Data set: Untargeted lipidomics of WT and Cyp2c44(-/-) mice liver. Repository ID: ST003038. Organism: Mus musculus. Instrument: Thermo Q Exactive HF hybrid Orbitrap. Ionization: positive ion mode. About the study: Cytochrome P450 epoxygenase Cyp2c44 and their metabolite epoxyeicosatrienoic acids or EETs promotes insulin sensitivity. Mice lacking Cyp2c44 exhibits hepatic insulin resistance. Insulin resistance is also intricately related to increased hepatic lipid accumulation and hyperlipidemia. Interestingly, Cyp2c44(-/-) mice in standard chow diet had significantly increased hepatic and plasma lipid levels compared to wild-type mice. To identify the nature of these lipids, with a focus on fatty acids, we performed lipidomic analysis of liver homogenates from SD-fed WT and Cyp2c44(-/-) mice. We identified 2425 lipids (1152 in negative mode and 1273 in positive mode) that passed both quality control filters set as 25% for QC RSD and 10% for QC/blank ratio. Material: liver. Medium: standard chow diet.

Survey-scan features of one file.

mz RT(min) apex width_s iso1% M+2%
209.153 0.42 9.2e6 34 - -
211.133 0.42 6.2e6 34 - -
272.258 0.42 3.5e6 34 15 -
299.293 0.42 2.4e6 32 - -
223.169 0.42 2.4e6 34 - -
233.153 0.42 2.2e6 34 - -
221.117 0.42 2.0e6 34 - -
324.289 0.42 1.9e6 33 - -
274.274 0.42 1.8e6 28 - -
219.138 0.42 1.5e6 34 - -
267.159 0.42 1.5e6 35 - -
311.221 0.42 1.3e6 34 - -
280.234 0.42 1.2e6 34 - -
253.143 0.42 1.2e6 35 - -
253.180 0.42 1.2e6 35 - -
232.177 0.42 1.1e6 33 - -
255.159 0.42 1.1e6 55 - -
245.226 0.44 2.0e6 33 - -
283.255 0.44 1.1e6 9 - -
237.221 0.45 3.2e6 32 - -
271.263 0.46 2.7e6 33 19 -
241.216 0.46 1.6e6 34 - -
235.133 0.46 1.1e6 34 - -
265.252 0.48 6.0e6 32 20 -
269.211 0.48 2.8e6 34 - -
209.117 0.48 2.7e6 34 - -
225.185 0.48 2.0e6 34 - -
227.128 0.48 2.0e6 35 - -
213.185 0.48 1.8e6 33 - -
227.200 0.48 1.7e6 34 - -
256.263 0.48 1.6e6 34 18 -
239.164 0.48 1.6e6 34 - -
267.268 0.48 1.6e6 32 21 -
298.281 0.48 1.5e6 7 - -
277.216 0.48 1.0e6 34 - -
221.190 0.49 6.3e6 33 - -
285.278 0.49 4.2e6 28 21 -
264.240 0.49 2.4e6 33 13 -
227.164 0.49 1.3e6 34 - -
343.320 0.49 1.0e6 32 - -
239.237 0.51 8.6e6 28 - -
285.206 0.51 1.1e6 33 - -
219.174 0.53 8.2e6 34 - -
267.195 0.53 1.1e6 34 - -
318.191 0.58 3.2e6 42 17 -
334.186 0.58 3.1e6 41 - -
304.176 0.58 1.6e6 42 13 -
274.165 0.58 1.6e6 42 12 -
288.181 0.58 1.5e6 42 13 -
262.165 0.58 1.3e6 31 - -
260.150 0.58 1.1e6 42 - -
302.197 0.58 1.1e6 44 15 -
202.216 0.66 1.9e6 42 - -
203.223 0.91 2.9e6 43 11 -
243.183 1.25 2.6e6 4 28 -
292.202 1.25 1.8e6 9 - -
485.358 1.25 1.5e6 5 26 -
200.175 1.29 1.5e6 13 - -
204.171 1.31 7.2e6 13 10 -
446.887 1.32 1.0e7 8 6 7
770.852 1.32 8.8e6 7 14 5
310.913 1.32 7.4e6 8 5 7
514.874 1.32 7.3e6 8 6 8
216.923 1.32 6.8e6 8 - -
838.840 1.32 6.7e6 7 15 -
582.862 1.32 5.5e6 8 7 9
650.851 1.32 4.8e6 7 8 9
906.828 1.32 4.7e6 7 15 -
420.885 1.32 4.6e6 8 - -
352.897 1.32 4.3e6 8 - -
488.872 1.32 4.2e6 8 - -
718.839 1.32 3.5e6 7 14 12
974.814 1.32 3.2e6 7 16 -
556.860 1.32 3.2e6 8 - -
786.826 1.32 2.8e6 7 16 -
225.207 1.32 2.5e6 12 13 -
624.848 1.32 2.5e6 7 - -
692.836 1.32 2.4e6 7 - -
854.814 1.32 2.3e6 7 16 -
284.910 1.32 2.2e6 8 - -
1042.801 1.32 2.1e6 7 20 -
922.801 1.32 1.9e6 7 - -
760.824 1.32 1.8e6 7 - -
422.881 1.32 1.5e6 8 - -
354.894 1.32 1.5e6 8 - -
828.811 1.32 1.4e6 7 - -
1110.788 1.32 1.4e6 7 - -
990.788 1.32 1.3e6 7 - -
490.869 1.32 1.3e6 8 - -
436.858 1.32 1.2e6 8 - -
736.858 1.32 1.2e6 5 - -
368.871 1.32 1.0e6 8 - -
218.920 1.34 2.3e6 8 - -
202.180 1.34 2.2e6 10 15 -
399.141 1.34 1.4e6 35 16 -
287.208 1.34 1.4e6 10 - -
232.897 1.34 1.3e6 8 - -
394.874 1.34 1.0e6 8 - -
216.171 1.36 7.3e6 13 11 -
210.050 1.36 2.0e6 7 - -
291.070 1.36 1.8e6 9 - -
312.041 1.36 1.5e6 7 - -
316.985 1.36 1.5e6 7 - -
214.141 1.36 1.4e6 9 - -
212.176 1.36 1.2e6 12 - -
346.025 1.36 1.0e6 7 - -
305.157 1.38 1.1e6 15 - -
217.105 1.40 3.1e6 10 - -
299.208 1.40 2.9e6 5 - -
200.145 1.43 1.7e6 8 - -
343.234 1.43 1.2e6 5 - -
295.115 1.45 5.6e6 9 16 16
255.182 1.45 5.2e6 10 11 -
311.089 1.45 4.4e6 6 14 -
281.079 1.45 3.9e6 7 - -
223.094 1.45 1.1e6 6 - -
273.228 1.46 7.7e6 9 14 -
277.164 1.46 6.8e6 8 - -
265.105 1.46 4.4e6 6 - -
267.121 1.46 4.4e6 9 - -
277.105 1.46 3.9e6 6 - -
283.115 1.46 3.6e6 6 - -
299.089 1.46 3.1e6 5 - -
321.131 1.46 2.6e6 11 - -
325.105 1.46 2.6e6 9 - -
337.105 1.46 1.7e6 13 - -
371.146 1.46 1.7e6 6 - -
329.136 1.46 1.6e6 9 - -
313.105 1.46 1.5e6 6 - -
281.099 1.46 1.4e6 5 - -
278.160 1.47 9.6e6 9 12 -
341.157 1.47 6.7e6 8 19 -
311.147 1.47 6.6e6 10 15 -
279.120 1.47 6.4e6 7 15 -
295.094 1.47 5.6e6 7 - -
261.228 1.47 5.3e6 7 - -
357.131 1.47 4.6e6 8 - -
309.131 1.47 4.5e6 9 18 -
293.136 1.47 4.0e6 10 - -
339.141 1.47 4.0e6 10 - -
337.126 1.47 3.1e6 7 - -
297.132 1.47 3.0e6 13 - -
293.078 1.47 3.0e6 6 - -
353.100 1.47 2.8e6 7 - -
355.115 1.47 2.8e6 9 - -
351.141 1.47 2.4e6 8 - -
353.136 1.47 2.4e6 8 - -
291.120 1.47 2.4e6 7 - -
395.167 1.47 2.3e6 12 - -
327.120 1.47 2.3e6 8 - -
253.105 1.47 2.3e6 7 - -
283.094 1.47 2.3e6 7 - -
234.134 1.47 2.2e6 9 - -
309.110 1.47 1.8e6 9 - -
325.126 1.47 1.7e6 8 - -
307.094 1.47 1.6e6 5 - -
411.141 1.47 1.6e6 13 - -
367.115 1.47 1.5e6 8 - -
220.118 1.47 1.4e6 7 - -
269.079 1.47 1.4e6 5 - -
345.131 1.47 1.4e6 6 - -
355.136 1.47 1.2e6 5 - -
357.152 1.47 1.2e6 7 - -
255.123 1.49 9.7e6 9 14 -
213.112 1.49 8.3e6 11 13 -
292.175 1.49 7.9e6 10 - -
337.162 1.49 4.0e6 10 - -
355.174 1.49 3.5e6 12 - -
348.165 1.49 2.8e6 11 - -
273.133 1.49 1.9e6 12 - -
201.112 1.49 1.7e6 12 - -
381.152 1.49 1.5e6 16 - -
271.116 1.49 1.4e6 7 - -
369.152 1.49 1.3e6 11 - -
359.146 1.49 1.3e6 7 - -
343.115 1.49 1.2e6 9 - -
305.135 1.49 1.2e6 5 - -
541.261 1.49 1.2e6 14 - -
425.157 1.49 1.1e6 10 - -
367.136 1.49 1.1e6 6 - -
275.149 1.49 1.1e6 6 - -
269.138 1.50 8.7e6 12 16 -
286.165 1.50 7.9e6 15 15 -
276.144 1.50 6.7e6 9 - -
230.139 1.50 6.4e6 9 - -
350.217 1.50 5.3e6 11 - -
243.123 1.50 4.0e6 15 - -
353.157 1.50 3.3e6 15 - -
232.154 1.50 2.9e6 19 - -
324.202 1.50 2.7e6 8 - -
383.168 1.50 2.7e6 16 - -
330.154 1.50 2.6e6 14 - -
394.207 1.50 2.6e6 23 - -
409.183 1.50 2.6e6 14 - -
380.191 1.50 2.0e6 10 - -
291.180 1.50 1.9e6 8 - -
264.180 1.50 1.7e6 10 - -
360.165 1.50 1.5e6 13 - -
427.194 1.50 1.4e6 19 - -
304.139 1.50 1.4e6 9 - -
